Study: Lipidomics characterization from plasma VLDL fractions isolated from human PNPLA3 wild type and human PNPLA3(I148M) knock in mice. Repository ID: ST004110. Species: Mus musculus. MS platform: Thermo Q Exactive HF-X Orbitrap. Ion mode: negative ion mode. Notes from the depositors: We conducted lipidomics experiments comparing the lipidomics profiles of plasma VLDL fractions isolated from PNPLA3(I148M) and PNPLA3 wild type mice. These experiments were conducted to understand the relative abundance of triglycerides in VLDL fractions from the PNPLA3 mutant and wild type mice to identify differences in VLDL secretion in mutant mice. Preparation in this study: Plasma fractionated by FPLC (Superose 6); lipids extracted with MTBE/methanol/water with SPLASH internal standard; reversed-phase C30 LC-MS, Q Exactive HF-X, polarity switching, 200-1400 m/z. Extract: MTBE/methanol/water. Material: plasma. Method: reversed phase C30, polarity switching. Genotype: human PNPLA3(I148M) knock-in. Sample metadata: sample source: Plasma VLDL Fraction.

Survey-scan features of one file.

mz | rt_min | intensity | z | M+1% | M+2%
763.6065 | 22.60 | 9.5e4 | - | - | -
315.1428 | 22.60 | 7.4e4 | - | - | -
472.9365 | 22.61 | 1.5e5 | - | - | -
303.1318 | 22.61 | 7.8e4 | - | - | -
466.9449 | 22.63 | 1.3e5 | - | - | -
248.8304 | 22.63 | 9.2e4 | - | - | -
249.0231 | 22.63 | 8.0e4 | - | - | -
814.6021 | 22.64 | 1.6e5 | - | - | -
556.8713 | 22.64 | 9.6e4 | - | - | -
301.5240 | 22.64 | 8.0e4 | - | - | -
248.8266 | 22.66 | 1.1e5 | - | - | -
570.8901 | 22.66 | 1.0e5 | - | - | -
429.3572 | 22.66 | 7.0e4 | - | - | -
597.5460 | 22.69 | 2.0e5 | - | - | -
584.8413 | 22.69 | 8.0e4 | - | - | -
224.9750 | 22.70 | 2.0e5 | - | - | -
236.1056 | 22.70 | 1.4e5 | - | - | -
506.8722 | 22.70 | 1.3e5 | - | - | -
737.7036 | 22.70 | 9.1e4 | - | - | -
227.1151 | 22.70 | 8.9e4 | - | - | -
455.4113 | 22.72 | 1.8e5 | - | - | -
396.8915 | 22.72 | 1.5e5 | - | - | -
727.6009 | 22.72 | 1.4e5 | - | - | -
365.1352 | 22.72 | 1.2e5 | - | - | -
323.0365 | 22.72 | 9.8e4 | - | - | -
237.0877 | 22.72 | 8.5e4 | - | - | -
465.4319 | 22.72 | 7.5e4 | - | - | -
301.1157 | 22.73 | 2.1e5 | - | - | -
397.3692 | 22.73 | 2.1e5 | - | - | -
607.6046 | 22.73 | 1.9e5 | - | - | -
656.8864 | 22.73 | 1.8e5 | - | - | -
428.1016 | 22.73 | 1.8e5 | - | - | -
510.8823 | 22.73 | 1.7e5 | - | - | -
702.5886 | 22.73 | 1.5e5 | - | - | -
386.1300 | 22.73 | 1.4e5 | - | - | -
678.6865 | 22.73 | 1.4e5 | - | - | -
246.1212 | 22.73 | 1.3e5 | - | - | -
710.6507 | 22.73 | 1.2e5 | - | - | -
361.1484 | 22.73 | 1.2e5 | - | - | -
737.5808 | 22.73 | 1.2e5 | - | - | -
307.1094 | 22.73 | 1.0e5 | - | - | -
393.1302 | 22.73 | 9.8e4 | - | - | -
1011.8717 | 22.73 | 8.7e4 | - | - | -
679.6621 | 22.75 | 2.2e5 | - | - | -
346.9976 | 22.75 | 2.0e5 | - | - | -
651.6307 | 22.75 | 2.0e5 | - | - | -
264.9345 | 22.75 | 2.0e5 | - | - | -
413.0909 | 22.75 | 2.0e5 | - | - | -
579.5731 | 22.75 | 2.0e5 | - | - | -
325.1846 | 22.75 | 1.9e5 | - | - | -
454.4355 | 22.75 | 1.9e5 | - | - | -
308.9164 | 22.75 | 1.8e5 | - | - | -
278.1110 | 22.75 | 1.7e5 | - | - | -
455.1519 | 22.75 | 1.7e5 | - | - | -
332.9226 | 22.75 | 1.7e5 | - | - | -
705.7148 | 22.75 | 1.7e5 | 1 | 59 | -
539.5056 | 22.75 | 1.6e5 | - | - | -
435.8945 | 22.75 | 1.6e5 | - | - | -
707.6935 | 22.75 | 1.6e5 | - | - | -
321.9444 | 22.75 | 1.6e5 | - | - | -
470.9729 | 22.75 | 1.6e5 | - | - | -
521.9147 | 22.75 | 1.6e5 | - | - | -
735.7255 | 22.75 | 1.4e5 | - | - | -
371.9017 | 22.75 | 1.4e5 | - | - | -
327.0930 | 22.75 | 1.4e5 | - | - | -
267.0104 | 22.75 | 1.4e5 | - | - | -
594.5922 | 22.75 | 1.4e5 | - | - | -
273.1207 | 22.75 | 1.3e5 | - | - | -
225.8971 | 22.75 | 1.3e5 | - | - | -
399.1501 | 22.75 | 1.3e5 | - | - | -
439.8892 | 22.75 | 1.2e5 | - | - | -
244.1068 | 22.75 | 1.2e5 | - | - | -
522.9113 | 22.75 | 1.1e5 | - | - | -
262.1238 | 22.75 | 1.1e5 | - | - | -
257.1257 | 22.75 | 1.1e5 | - | - | -
733.7451 | 22.75 | 1.1e5 | - | - | -
377.1352 | 22.75 | 9.3e4 | - | - | -
444.8915 | 22.75 | 8.3e4 | - | - | -
298.1163 | 22.75 | 8.0e4 | - | - | -
411.3850 | 22.76 | 2.2e5 | - | - | -
333.9386 | 22.76 | 2.2e5 | - | - | -
483.4430 | 22.76 | 2.1e5 | - | - | -
367.9072 | 22.76 | 2.1e5 | - | - | -
334.9979 | 22.76 | 1.9e5 | - | - | -
292.0904 | 22.76 | 1.9e5 | - | - | -
743.5960 | 22.76 | 1.8e5 | 1 | 69 | -
414.1251 | 22.76 | 1.7e5 | - | - | -
402.9854 | 22.76 | 1.6e5 | - | - | -
343.9261 | 22.76 | 1.6e5 | - | - | -
489.9304 | 22.76 | 1.5e5 | - | - | -
578.8695 | 22.76 | 1.5e5 | - | - | -
253.0890 | 22.76 | 1.4e5 | - | - | -
208.0493 | 22.76 | 1.4e5 | - | - | -
446.9069 | 22.76 | 1.3e5 | - | - | -
536.8853 | 22.76 | 1.3e5 | - | - | -
262.9897 | 22.76 | 1.2e5 | - | - | -
294.0979 | 22.76 | 1.2e5 | - | - | -
280.0829 | 22.76 | 1.2e5 | - | - | -
241.0946 | 22.76 | 1.2e5 | - | - | -
468.8976 | 22.76 | 1.2e5 | - | - | -
402.8854 | 22.76 | 1.1e5 | - | - | -
457.9194 | 22.76 | 9.9e4 | - | - | -
525.4910 | 22.76 | 9.9e4 | - | - | -
763.7569 | 22.76 | 9.8e4 | - | - | -
378.9189 | 22.77 | 2.0e5 | - | - | -
242.1764 | 22.77 | 1.9e5 | - | - | -
621.6200 | 22.77 | 1.9e5 | 1 | 46 | -
400.1093 | 22.77 | 1.6e5 | - | - | -
314.1089 | 22.77 | 1.4e5 | - | - | -
264.0953 | 22.77 | 1.4e5 | - | - | -
296.8904 | 22.77 | 1.3e5 | - | - | -
664.6705 | 22.77 | 1.2e5 | - | - | -
412.3886 | 22.77 | 1.2e5 | - | - | -
293.1029 | 22.77 | 1.2e5 | - | - | -
279.1211 | 22.77 | 1.1e5 | - | - | -
789.8071 | 22.77 | 1.1e5 | - | - | -
719.5880 | 22.77 | 1.0e5 | - | - | -
553.5028 | 22.77 | 1.0e5 | - | - | -
325.0342 | 22.77 | 9.3e4 | - | - | -
247.7944 | 22.77 | 8.9e4 | - | - | -
559.4409 | 22.77 | 7.2e4 | - | - | -
595.5685 | 22.79 | 1.8e5 | - | - | -
511.4742 | 22.79 | 1.8e5 | - | - | -
567.5371 | 22.79 | 1.7e5 | - | - | -
535.9358 | 22.79 | 1.7e5 | - | - | -
204.9702 | 22.79 | 1.7e5 | - | - | -
691.6985 | 22.79 | 1.7e5 | - | - | -
224.9714 | 22.79 | 1.6e5 | - | - | -
401.9260 | 22.79 | 1.5e5 | - | - | -
421.9427 | 22.79 | 1.5e5 | - | - | -
384.0839 | 22.79 | 1.4e5 | - | - | -
385.1350 | 22.79 | 1.3e5 | - | - | -
508.8944 | 22.79 | 1.3e5 | - | - | -
383.3536 | 22.79 | 1.3e5 | - | - | -
525.4712 | 22.79 | 1.2e5 | - | - | -
400.9099 | 22.79 | 1.1e5 | - | - | -
213.0991 | 22.79 | 1.1e5 | - | - | -
342.0534 | 22.79 | 1.0e5 | - | - | -
724.8731 | 22.79 | 9.4e4 | - | - | -
317.9656 | 22.79 | 9.3e4 | - | - | -
677.6827 | 22.80 | 2.0e5 | - | - | -
371.1690 | 22.80 | 1.3e5 | - | - | -
494.8534 | 22.80 | 7.7e4 | - | - | -
290.1194 | 22.82 | 2.2e5 | - | - | -
852.9647 | 22.82 | 1.6e5 | - | - | -
514.4549 | 22.83 | 1.5e5 | - | - | -
269.1401 | 22.83 | 1.3e5 | - | - | -
286.1163 | 22.83 | 1.1e5 | - | - | -
456.8984 | 22.83 | 9.8e4 | - | - | -
568.8909 | 22.83 | 8.5e4 | - | - | -
486.9520 | 22.83 | 8.4e4 | - | - | -
529.4727 | 22.85 | 1.3e5 | - | - | -
300.9763 | 22.85 | 1.1e5 | - | - | -
588.8357 | 22.85 | 1.0e5 | - | - | -
247.0941 | 22.85 | 9.8e4 | - | - | -
864.8468 | 22.86 | 1.2e5 | - | - | -
793.6308 | 22.86 | 8.7e4 | - | - | -
498.7854 | 22.88 | 1.9e5 | - | - | -
557.8342 | 22.88 | 1.7e5 | - | - | -
586.8381 | 22.88 | 1.4e5 | - | - | -
594.9640 | 22.88 | 9.7e4 | - | - | -
248.7306 | 22.89 | 1.5e5 | - | - | -
780.7526 | 22.89 | 1.5e5 | - | - | -
735.7255 | 22.89 | 1.1e5 | - | - | -
490.8591 | 22.89 | 1.1e5 | - | - | -
466.9449 | 22.89 | 9.6e4 | - | - | -
371.9015 | 22.89 | 7.9e4 | - | - | -
457.1673 | 22.89 | 6.6e4 | - | - | -
625.5773 | 22.91 | 1.4e5 | - | - | -
329.1585 | 22.91 | 1.2e5 | - | - | -
229.1080 | 22.91 | 6.4e4 | - | - | -
808.7846 | 22.92 | 1.3e5 | - | - | -
486.4240 | 22.92 | 1.2e5 | - | - | -
315.1427 | 22.92 | 1.0e5 | - | - | -
435.8950 | 22.92 | 6.9e4 | - | - | -
248.8295 | 22.96 | 1.1e5 | - | - | -
598.5490 | 22.96 | 1.0e5 | - | - | -
567.5371 | 22.96 | 8.9e4 | - | - | -
301.5254 | 22.96 | 8.8e4 | - | - | -
231.0488 | 22.96 | 7.5e4 | - | - | -
204.9700 | 22.98 | 8.0e4 | - | - | -
584.8413 | 22.98 | 7.4e4 | - | - | -
696.6589 | 22.99 | 2.2e5 | - | - | -
919.9059 | 22.99 | 1.1e5 | - | - | -
458.3923 | 22.99 | 7.3e4 | - | - | -
482.9578 | 23.01 | 1.6e5 | - | - | -
653.6090 | 23.01 | 1.5e5 | - | - | -
838.9492 | 23.01 | 1.1e5 | - | - | -
570.5172 | 23.01 | 1.0e5 | - | - | -
315.1035 | 23.01 | 9.0e4 | - | - | -
264.9345 | 23.01 | 9.0e4 | - | - | -
430.9745 | 23.01 | 6.4e4 | - | - | -
522.9113 | 23.02 | 1.2e5 | - | - | -
719.7300 | 23.02 | 1.2e5 | - | - | -
620.8651 | 23.02 | 7.4e4 | - | - | -
224.9758 | 23.04 | 1.9e5 | - | - | -
399.9604 | 23.04 | 1.2e5 | - | - | -
681.6404 | 23.04 | 1.0e5 | - | - | -
710.6503 | 23.04 | 9.2e4 | - | - | -
501.4395 | 23.04 | 6.2e4 | - | - | -
